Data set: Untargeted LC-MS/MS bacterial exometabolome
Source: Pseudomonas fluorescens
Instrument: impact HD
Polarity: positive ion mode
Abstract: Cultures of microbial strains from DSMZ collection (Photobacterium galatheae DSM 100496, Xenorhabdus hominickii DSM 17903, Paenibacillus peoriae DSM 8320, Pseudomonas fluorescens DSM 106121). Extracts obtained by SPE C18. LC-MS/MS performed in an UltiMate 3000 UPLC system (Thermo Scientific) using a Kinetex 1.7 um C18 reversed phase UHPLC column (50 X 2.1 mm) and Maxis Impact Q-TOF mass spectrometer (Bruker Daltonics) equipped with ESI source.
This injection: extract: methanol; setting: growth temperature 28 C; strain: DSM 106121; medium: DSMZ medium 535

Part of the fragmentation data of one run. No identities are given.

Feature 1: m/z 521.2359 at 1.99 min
107.0065:2
136.0389:11
155.0480:5
233.1059:3
261.1035:100
262.1067:17

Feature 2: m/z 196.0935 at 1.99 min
70.0136:20
84.0333:11
93.0233:4
98.0150:3
100.0318:4
103.0107:29
104.0144:3
120.0409:100
121.0450:7
124.0740:14
130.0476:9
132.9215:14
141.1033:8
147.0776:6
148.9394:3
150.9344:19
153.0331:4
154.0397:31
155.9400:5
168.9486:3
169.1029:19
173.9545:6

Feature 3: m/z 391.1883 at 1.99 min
70.0134:28
83.9958:4
84.0329:7
86.0492:4
115.0454:4
120.0411:68
121.0434:7
129.0633:17
130.0119:24
130.0482:16
147.0415:56
147.0778:30
148.9891:9
197.1003:13
217.1097:15
226.1329:8
227.0781:13
244.1078:100
244.1440:67
245.1094:19
245.1463:8
261.1026:4

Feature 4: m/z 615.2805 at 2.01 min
70.0135:5
129.0640:11
150.0241:10
181.0680:5
195.0853:3
209.0659:8
222.0994:6
240.1128:14
247.0898:100
248.0928:13
249.0877:5
286.1222:4
323.1573:3
335.0784:6
351.1533:11
358.1312:3
369.1661:18
370.1693:4
376.1438:4
377.0911:5
466.2241:5
615.2812:30

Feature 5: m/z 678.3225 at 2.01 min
147.0413:13
227.0794:4
235.0601:37
236.0632:4
244.1077:100
245.1108:11
294.1029:8
304.0881:59
305.0907:9
322.0999:85
323.1025:14
357.2018:8
389.1837:23
390.1864:5
407.1952:42
408.1974:10
417.1799:58
418.1823:13
435.1914:70
436.1953:15
437.1992:3
678.3228:59

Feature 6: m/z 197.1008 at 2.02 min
70.0137:35
72.0298:7
84.0340:6
98.0156:17
98.9305:11
100.0319:6
103.0108:31
107.0053:4
116.9447:7
120.0406:53
121.0444:4
124.0724:30
130.0488:5
132.9208:14
134.9603:5
141.1028:14
150.9350:18
153.0316:12
154.0400:100
155.0437:6
169.1024:25
197.1016:39

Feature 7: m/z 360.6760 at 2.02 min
70.0141:11
84.0329:8
86.0491:6
110.0292:54
116.0302:34
129.0643:45
156.0434:13
166.0300:8
176.0887:12
181.0300:7
226.0948:13
235.0984:6
251.1292:7
289.1411:10
299.0549:7
317.0662:32
318.0700:6
335.0783:100
336.0809:19
337.1360:7
355.1516:6
360.6764:7

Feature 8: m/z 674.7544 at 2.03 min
147.0424:7
235.0600:20
244.1075:100
245.1107:5
261.1029:6
280.0797:6
304.0882:30
322.0998:56
323.1017:5
357.2018:8
389.1830:18
407.1948:39
408.1986:8
417.1797:62
418.1830:8
427.2470:7
435.1916:97
436.1951:14
643.7341:4
652.7398:6
665.7510:5
674.7561:15

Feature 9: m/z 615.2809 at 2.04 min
70.0136:4
129.0641:11
150.0240:9
181.0673:5
195.0850:2
209.0662:7
222.0995:6
240.1118:15
247.0898:100
248.0924:14
249.0871:4
286.1232:4
335.0778:3
351.1537:11
352.1551:2
358.1312:4
369.1658:19
370.1689:4
376.1424:3
466.2238:4
597.2712:2
615.2812:28

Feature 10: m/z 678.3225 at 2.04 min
147.0417:13
227.0786:4
235.0601:38
236.0627:5
244.1077:100
245.1108:13
294.1028:9
304.0879:66
305.0907:9
322.1000:86
323.1032:12
357.2018:9
389.1830:25
390.1875:5
407.1947:45
408.1981:11
417.1799:65
418.1827:14
435.1915:76
436.1947:18
532.2469:3
678.3229:74

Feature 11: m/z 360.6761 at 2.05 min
70.0135:14
84.0329:18
86.0490:11
110.0292:98
116.0299:51
129.0639:75
156.0439:15
166.0295:9
176.0879:17
181.0310:8
223.1315:8
226.0957:14
235.0973:9
244.1087:11
251.1296:11
289.1399:14
317.0667:24
319.1103:10
335.0773:100
336.0818:17
337.1373:12
355.1494:8

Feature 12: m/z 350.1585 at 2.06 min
70.0135:80
84.0331:6
110.0293:27
116.0304:6
120.0409:40
129.0645:8
157.0639:100
158.0664:8
166.0551:63
167.0542:9
178.1029:9
185.0639:27
203.0769:7
207.0877:16
223.1308:15
235.0824:14
251.1272:6
253.0973:38
254.1015:6
311.0522:5
329.0668:21
348.1770:7

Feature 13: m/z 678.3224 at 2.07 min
147.0417:15
227.0795:4
235.0599:43
236.0620:5
244.1074:100
245.1106:13
294.1024:10
304.0880:71
305.0911:11
322.1000:91
323.1028:15
357.2011:9
389.1833:28
390.1852:6
407.1949:49
408.1982:11
417.1799:76
418.1827:18
435.1914:85
436.1943:20
532.2486:3
678.3224:91

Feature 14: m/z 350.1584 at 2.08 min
70.0137:79
84.0332:8
110.0292:33
116.0300:6
120.0410:39
129.0640:9
157.0643:100
158.0676:7
166.0545:69
167.0544:14
178.1039:8
179.0884:7
185.0632:20
203.0756:6
207.0878:16
223.1308:14
235.0842:11
251.1287:7
253.0981:37
269.0385:7
329.0649:26
350.1587:7

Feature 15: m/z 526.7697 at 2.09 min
70.0135:10
110.0292:24
129.0636:5
178.1035:5
203.0759:100
204.0795:9
223.1310:34
224.1337:5
240.1131:6
244.1436:7
251.1290:17
267.0572:7
341.2058:10
361.1861:11
376.1799:12
376.6825:6
379.1990:9
411.7188:12
412.2173:5
424.7097:15
501.2256:5
526.7703:16

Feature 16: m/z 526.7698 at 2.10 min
70.0133:7
110.0292:23
129.0642:5
178.1044:5
203.0764:100
204.0795:10
223.1314:32
240.1122:7
244.1443:5
251.1297:21
341.2053:9
361.1871:13
376.1796:13
376.6821:5
379.1990:8
411.7191:12
412.2206:6
424.7101:13
425.2111:6
425.7175:6
501.2256:5
526.7706:16

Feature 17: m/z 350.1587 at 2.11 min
70.0137:100
84.0337:11
110.0295:61
120.0409:41
129.0647:24
157.0647:94
166.0551:77
167.0538:12
178.1042:25
179.0888:13
185.0629:26
197.1010:11
207.0877:18
223.1310:36
235.0843:15
251.1275:13
253.0982:35
269.0395:12
287.0503:14
311.0544:15
329.0668:49
348.1764:13

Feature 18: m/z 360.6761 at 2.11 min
70.0135:15
84.0328:15
86.0490:11
110.0295:100
116.0301:68
129.0639:79
156.0439:15
166.0289:12
176.0885:17
181.0311:10
226.0955:19
227.0908:9
235.0965:12
244.1114:9
251.1289:13
253.1091:8
289.1416:17
319.1102:9
335.0779:11
337.1365:13
355.1485:10
360.6758:10

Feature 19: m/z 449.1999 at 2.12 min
74.0097:7
104.0096:49
116.0300:55
129.0635:11
130.0482:49
131.0461:7
141.0300:20
157.0638:19
167.0511:7
175.0776:69
176.0810:9
185.0631:100
186.0652:10
194.9726:6
203.0762:49
205.0751:12
244.0935:8
244.1446:7
247.0898:32
316.1202:13
348.1773:7
387.2253:7

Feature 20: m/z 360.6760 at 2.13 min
70.0134:12
83.9964:10
84.0328:17
86.0491:7
110.0293:100
116.0300:62
129.0642:80
156.0437:12
166.0294:11
176.0880:18
181.0310:12
223.1315:9
226.0950:18
234.1011:7
235.0964:13
244.1096:7
251.1301:13
253.1087:9
289.1420:17
337.1377:14
355.1486:10
360.6770:8

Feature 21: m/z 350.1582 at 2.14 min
70.0133:61
83.9970:11
84.0335:16
110.0291:100
120.0406:20
129.0643:37
138.0908:11
157.0641:42
166.0548:31
178.1038:38
185.0634:14
203.0759:9
223.1315:57
224.1339:9
235.0837:10
240.1118:13
251.1294:26
253.0976:21
269.0389:13
285.0717:9
329.0659:44
348.1758:9

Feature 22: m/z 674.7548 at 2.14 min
147.0420:7
235.0599:16
244.1075:100
245.1104:6
304.0883:28
322.1001:59
323.1022:6
357.2010:9
389.1835:14
407.1946:34
408.1976:4
417.1797:47
418.1821:7
435.1914:88
436.1943:11
532.2488:3
602.2367:3
643.7370:3
652.7422:4
660.3127:4
665.7474:4
674.7559:13

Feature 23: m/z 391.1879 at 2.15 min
70.0133:10
120.0409:19
129.0640:2
130.0118:9
147.0419:23
147.0770:2
169.1023:7
197.1013:100
198.1032:7
217.1087:3
227.0791:6
244.1078:37
244.1434:4
245.1092:6

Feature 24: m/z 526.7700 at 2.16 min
70.0134:7
110.0293:24
178.1039:5
203.0764:100
204.0790:10
223.1313:35
224.1348:5
239.1274:4
240.1127:7
251.1295:20
361.1870:14
376.1802:12
376.6823:5
379.1984:8
411.7195:13
412.2198:6
424.7107:12
425.2109:6
425.7167:5
484.2020:4
501.2262:5
526.7703:18

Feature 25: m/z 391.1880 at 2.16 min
70.0136:22
110.0291:6
115.0449:3
120.0410:41
121.0441:4
129.0647:6
130.0118:19
147.0415:51
147.0782:5
148.0438:4
156.0432:5
169.1026:7
197.1013:100
198.1018:9
217.1079:8
226.0957:3
227.0798:12
244.1073:92
244.1436:10
245.1099:14
276.1176:3
329.0643:3

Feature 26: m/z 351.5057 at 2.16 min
70.0134:38
72.0301:8
84.0330:14
102.0111:8
110.0295:100
120.0418:8
129.0636:31
138.0909:8
157.0640:26
166.0547:19
178.1044:28
185.0631:15
187.0796:11
203.0762:20
223.1309:82
224.1341:13
239.1288:8
240.1132:17
251.1301:33
253.0983:16
329.0656:35
331.1046:11

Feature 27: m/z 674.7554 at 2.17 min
147.0417:8
235.0603:12
244.1077:100
245.1108:6
294.1033:3
304.0881:23
322.1001:54
323.1038:5
357.2015:9
389.1837:11
407.1953:30
408.1974:4
417.1801:35
418.1823:5
435.1918:81
436.1947:10
532.2496:3
643.7345:3
652.7411:3
660.3127:3
665.7507:3
674.7559:8

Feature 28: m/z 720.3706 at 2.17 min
110.0291:11
129.0642:9
156.0429:6
235.0963:15
251.1286:5
253.1092:31
261.1028:3
327.1066:3
355.1493:4
358.1605:4
440.2415:5
450.2276:13
451.2318:4
468.2400:13
492.2124:4
577.3074:30
578.3102:10
605.3034:53
606.3068:18
623.3143:12
624.3179:4
720.3704:100

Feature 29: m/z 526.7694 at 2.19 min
70.0136:7
110.0294:22
129.0645:5
178.1037:5
203.0763:100
204.0792:11
223.1312:34
224.1343:4
240.1131:6
251.1291:20
361.1864:13
376.1801:13
376.6816:4
379.1972:8
411.7185:13
412.2200:7
424.7092:13
425.2103:6
425.7173:6
501.2265:5
507.2987:4
526.7695:17

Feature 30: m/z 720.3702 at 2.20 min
110.0291:13
129.0641:9
156.0434:5
235.0964:12
251.1292:4
253.1086:27
254.1115:3
355.1485:4
358.1596:5
440.2446:5
450.2271:14
451.2309:4
468.2393:13
492.2137:4
577.3079:29
578.3098:10
605.3042:49
606.3079:15
607.3097:3
623.3144:12
624.3175:4
720.3707:100

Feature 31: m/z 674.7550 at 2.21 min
147.0419:8
227.0804:3
235.0600:15
244.1076:100
245.1111:7
294.1019:4
304.0880:23
322.1000:57
323.1030:4
357.2016:9
389.1831:13
407.1947:33
408.1967:4
417.1797:42
418.1836:6
435.1914:85
436.1940:11
514.2367:3
532.2482:4
652.7410:3
660.3113:4
674.7556:8

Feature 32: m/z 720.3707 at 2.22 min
110.0290:12
129.0643:8
156.0431:6
235.0958:12
251.1303:4
253.1084:25
254.1111:4
332.1308:3
355.1487:4
440.2430:5
450.2269:13
451.2294:3
468.2383:11
492.2151:4
577.3070:29
578.3099:10
591.2924:5
605.3032:49
606.3060:16
623.3146:12
624.3164:4
720.3704:100

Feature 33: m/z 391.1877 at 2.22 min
70.0135:23
83.9961:11
84.0330:10
86.0489:8
102.0110:7
110.0294:38
120.0409:47
129.0642:22
130.0119:32
147.0414:62
148.0261:9
178.1034:12
197.1011:30
217.1090:10
223.1313:31
227.0795:14
240.1123:7
244.1073:100
244.1431:6
245.1088:15
251.1299:12
361.1863:9

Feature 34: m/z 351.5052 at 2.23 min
70.0134:44
72.0297:10
84.0329:18
86.0493:12
110.0293:100
120.0409:14
129.0641:38
156.0442:12
157.0639:40
166.0550:26
178.1043:22
185.0630:21
187.0786:10
203.0757:22
223.1313:66
224.1344:10
239.1286:13
240.1123:17
251.1292:30
253.0975:27
329.0644:32
331.1033:11

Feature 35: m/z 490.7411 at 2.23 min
70.0135:3
110.0292:16
116.0299:35
129.0641:11
156.0439:3
235.0962:3
244.1073:3
251.1290:4
253.1086:3
261.1033:3
289.1414:14
303.1400:6
312.1457:2
337.1367:3
355.1488:4
360.6761:100
361.1778:42
361.6792:10
440.2424:4
450.2275:7
468.2395:9
469.2421:2

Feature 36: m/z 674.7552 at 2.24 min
147.0416:9
235.0601:19
244.1073:100
245.1110:7
294.1027:3
304.0876:29
322.0999:57
323.1016:5
332.1314:10
357.2017:10
389.1821:15
407.1946:36
408.1977:3
417.1796:48
418.1824:7
435.1908:95
436.1937:11
532.2460:4
652.7408:3
660.3117:7
672.3160:4
674.7543:10

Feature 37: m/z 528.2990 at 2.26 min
70.0134:14
110.0292:5
171.0819:12
183.1200:94
184.1230:12
199.0806:17
203.0761:9
211.1185:66
212.1220:9
215.1138:10
217.0935:100
218.0966:11
223.1312:5
268.1465:8
294.1643:4
300.1393:7
312.1765:46
313.1796:8
318.1512:38
319.1549:6
510.2892:4
528.2998:13

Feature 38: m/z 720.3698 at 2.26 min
110.0294:25
129.0638:8
185.0631:13
223.1310:22
235.0699:14
235.0954:13
251.1291:18
253.1086:25
332.1314:67
333.1344:10
424.7095:15
450.2283:13
468.2372:14
577.3066:30
578.3105:10
591.2938:80
591.7949:50
592.2955:18
605.3038:51
606.3058:17
623.3146:13
720.3701:100

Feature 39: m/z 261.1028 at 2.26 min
70.0136:12
84.0330:2
86.0492:2
91.0086:3
98.0155:5
98.9306:5
103.0110:14
107.0064:43
113.0293:6
116.0299:26
116.9462:3
119.0083:5
120.0409:100
121.0443:4
134.9597:2
136.0389:37
137.0411:4
147.0086:4
153.0319:3
154.0401:22
155.0476:14
261.1037:5

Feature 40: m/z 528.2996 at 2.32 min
70.0135:16
110.0295:11
171.0823:11
183.1201:99
184.1234:12
199.0808:18
203.0762:18
211.1189:69
212.1217:9
215.1143:11
217.0938:100
218.0966:11
223.1319:10
251.1264:6
257.0942:5
268.1467:9
300.1389:7
312.1768:47
313.1802:9
318.1514:38
319.1543:6
528.2994:15

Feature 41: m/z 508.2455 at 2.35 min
70.0132:8
86.0491:11
110.0292:100
120.0407:20
141.0663:27
157.0641:12
167.0500:11
169.0664:26
185.0632:17
207.0870:23
209.0770:10
227.0901:58
235.0849:11
238.0959:11
253.0981:11
256.1085:18
314.1342:7
391.1992:31
392.2018:7
419.1947:21
437.1982:19
508.2460:58

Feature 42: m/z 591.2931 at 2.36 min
70.0135:8
110.0293:25
157.0639:11
185.0632:23
223.1313:40
235.0695:26
251.1295:26
314.1197:6
332.1311:100
333.1350:16
361.1862:12
376.1793:11
379.1978:11
411.7186:13
424.7093:28
425.2108:13
425.7148:10
460.2478:8
474.2462:8
501.2267:6
582.2874:7
591.2933:79

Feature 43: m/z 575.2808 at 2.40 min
70.0136:16
120.0408:33
185.0627:7
198.0963:7
213.0982:7
216.0732:8
217.0575:9
217.1086:58
218.1121:9
226.0949:24
229.1315:23
234.0855:11
245.1068:41
246.1101:7
314.1190:8
323.1569:7
331.1475:60
332.1496:9
376.1791:7
428.2063:100
429.2091:22
575.2812:28

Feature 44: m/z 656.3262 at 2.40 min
70.0137:12
157.0639:100
185.0631:73
199.0807:13
215.1141:10
227.0788:37
244.1077:10
246.1229:12
264.1142:8
282.1262:19
324.1407:17
340.1736:15
383.1819:9
411.1787:59
412.1830:12
472.2354:33
496.2724:14
524.2684:40
525.2709:11
569.2908:49
570.2929:15
656.3267:78

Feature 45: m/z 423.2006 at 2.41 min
70.0134:27
83.9966:39
84.0329:23
86.0493:22
102.0112:16
110.0294:100
129.0639:59
130.0120:10
150.0242:12
157.1008:10
166.0287:11
181.0711:16
195.0852:10
199.0808:16
209.0739:25
215.1139:21
240.1125:28
247.0898:49
308.1566:17
391.1990:35
419.1953:41
420.1976:11

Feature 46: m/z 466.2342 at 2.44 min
70.0134:14
83.9967:5
84.0329:10
86.0492:11
110.0290:6
129.0642:27
147.0775:7
181.1042:5
197.1018:4
199.0806:6
217.0936:100
218.0965:11
226.0575:6
226.0956:6
231.0752:6
244.1073:15
244.1434:14
354.1646:7
355.1503:6
420.1812:5
438.1912:8
456.2017:10

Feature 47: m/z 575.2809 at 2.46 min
70.0135:24
120.0408:33
198.0968:8
209.0660:9
216.0730:9
217.0577:9
217.0981:80
218.1087:10
226.0949:34
230.0902:14
231.0928:9
234.0857:12
245.1069:40
314.1554:13
331.1473:58
332.1497:10
337.1370:11
354.1646:9
428.2061:100
429.2092:22
469.1986:12
575.2806:27

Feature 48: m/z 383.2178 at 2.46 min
70.0135:38
83.9965:9
102.0112:8
110.0294:19
120.0409:7
127.0481:53
129.0645:10
130.0482:7
147.0779:14
155.0484:65
167.0496:18
178.0197:9
183.1198:15
185.0630:7
195.0490:15
196.0327:12
217.1082:12
229.1313:100
230.1344:11
244.1440:35
266.1057:8
286.1585:32

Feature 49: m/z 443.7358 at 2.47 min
70.0134:25
86.0493:10
110.0295:14
166.0293:14
181.0676:12
207.0985:11
217.0936:100
218.0962:11
235.0963:99
236.0995:14
266.1054:14
273.1445:18
276.0903:9
279.1175:10
294.1021:12
296.1433:9
314.1561:67
315.1594:12
339.1896:14
363.1658:72
364.1687:15
391.1619:31

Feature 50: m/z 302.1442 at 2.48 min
70.0136:74
72.0297:23
83.9964:26
98.0151:9
115.0453:9
126.0161:7
129.0634:5
130.0119:59
136.0387:100
137.0396:12
147.0414:44
169.1023:84
170.1052:7
197.1012:99
198.1039:12
227.0788:41
233.1055:75
234.1086:11
236.1166:5
244.1073:59
245.1104:7
261.1029:27

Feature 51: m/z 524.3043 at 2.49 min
70.0135:7
126.0163:4
167.0861:2
183.1200:17
184.1232:2
195.0851:5
211.1188:14
217.0935:69
218.0966:7
314.1558:100
315.1588:17
524.3054:2

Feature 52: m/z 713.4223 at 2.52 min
70.0134:3
115.0457:4
129.0640:7
148.0257:4
198.0967:11
226.0948:68
227.0979:9
261.1246:3
284.1063:3
339.1894:27
340.1922:5
371.1818:5
389.1930:6
453.2747:3
469.2238:10
486.2508:100
487.2539:25
488.2566:4
502.2473:5
566.3643:4
585.3228:5
713.4220:85

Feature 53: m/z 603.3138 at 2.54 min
70.0136:8
136.0390:15
147.0416:16
169.1025:20
197.1014:34
198.1032:4
217.0942:4
227.0800:6
233.1058:12
244.1077:100
245.0932:40
246.0951:4
261.1034:9
263.1195:8
360.1804:23
361.1833:6
407.1832:10
408.1721:5
457.2377:3
504.2429:6
505.2315:3
603.3135:19

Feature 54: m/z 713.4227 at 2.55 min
129.0637:9
155.0481:7
198.0972:13
215.1136:10
226.0949:79
227.0957:10
244.1069:9
261.1253:6
268.1461:6
284.1069:9
328.2094:14
339.1900:28
340.1897:6
360.1797:11
389.1935:7
469.2242:10
486.2513:100
487.2512:27
502.2465:10
585.3239:8
610.2606:5
713.4225:79

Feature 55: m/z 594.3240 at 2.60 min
70.0135:10
127.0480:5
155.0481:75
156.0513:6
183.1200:51
184.1237:6
211.1185:8
213.0620:6
230.0904:70
231.0936:8
240.1485:20
244.1072:18
252.1133:43
253.1164:7
268.1459:5
337.2103:100
338.2134:20
365.2069:51
366.2096:11
434.2693:6
462.2657:4
594.3241:42

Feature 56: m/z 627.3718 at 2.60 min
147.0416:17
169.1022:11
183.1198:9
197.1013:23
211.1186:14
217.0939:35
227.0813:6
240.1123:9
244.1076:100
245.1096:9
294.1641:8
310.1972:10
312.1770:26
318.1511:20
369.1818:8
387.1927:8
391.1878:10
411.2516:32
412.2547:7
415.2105:14
528.2997:7
627.3723:24

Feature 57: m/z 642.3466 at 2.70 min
70.0136:6
115.0458:10
118.0461:4
143.0823:5
198.0967:19
226.0950:79
227.0979:10
229.0950:4
258.0882:6
355.1492:39
356.1514:7
357.1644:13
358.1554:4
375.1769:10
454.2236:5
455.2082:15
456.2110:4
472.2351:100
473.2383:24
474.2404:4
525.2642:6
642.3475:4

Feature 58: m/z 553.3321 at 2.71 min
70.0134:10
86.0491:4
126.0165:3
130.0119:3
147.0415:19
169.1022:9
183.1200:30
184.1231:4
197.1008:7
211.1189:54
212.1223:6
226.0951:3
227.0791:7
229.1312:3
244.1076:100
245.0922:57
246.0952:6
292.1855:3
310.1974:11
343.1851:3
440.2432:3
553.3326:12

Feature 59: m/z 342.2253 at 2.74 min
70.0137:22
86.0492:13
183.1199:9
211.1184:3
229.1313:100
230.1345:11

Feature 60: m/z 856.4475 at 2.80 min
155.0478:6
186.0953:9
211.1188:5
214.0933:5
229.1313:8
284.1062:51
285.1089:7
369.2022:18
397.1989:51
398.2018:10
468.2756:6
496.2726:26
497.2317:7
497.2725:7
540.3377:8
553.3332:10
610.3195:12
643.3315:100
644.3342:34
645.3366:7
709.3907:8
856.4482:21
